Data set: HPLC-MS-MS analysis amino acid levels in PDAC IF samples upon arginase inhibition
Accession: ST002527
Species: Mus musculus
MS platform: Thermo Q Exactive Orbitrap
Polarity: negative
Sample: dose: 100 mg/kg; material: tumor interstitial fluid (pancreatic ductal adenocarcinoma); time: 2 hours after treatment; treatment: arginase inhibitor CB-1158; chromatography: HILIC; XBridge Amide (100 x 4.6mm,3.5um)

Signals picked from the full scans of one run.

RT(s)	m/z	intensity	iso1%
5	155.866	2.7e5	-
5	213.880	7.6e4	-
7	243.899	2.0e4	-
8	153.869	4.0e5	-
8	162.940	1.1e5	-
8	130.992	6.0e4	-
8	209.949	5.3e4	-
8	191.858	4.3e4	-
8	190.859	3.7e4	-
8	192.856	2.4e4	-
8	182.930	2.2e4	-
9	255.927	3.1e4	-
11	235.954	1.5e5	-
14	151.061	2.8e4	-
16	73.030	4.7e5	-
16	147.947	3.1e4	-
17	162.866	3.9e4	-
17	114.921	1.8e4	-
19	141.012	5.7e4	-
19	138.860	2.0e4	-
20	169.834	5.6e5	-
20	167.837	4.0e5	-
20	171.832	2.4e5	-
20	158.871	1.2e5	-
20	160.868	8.8e4	-
22	125.900	6.2e5	-
22	114.936	3.9e5	-
22	173.829	6.0e4	-
22	157.872	1.7e4	-
23	116.934	1.6e5	-
23	61.020	3.9e4	-
23	214.833	2.4e4	-
23	223.798	2.2e4	-
31	156.984	4.2e4	-
32	146.908	2.8e4	-
32	114.921	2.1e4	-
35	73.030	4.9e5	-
37	134.900	2.3e4	-
39	141.012	5.5e4	-
39	178.843	1.9e4	-
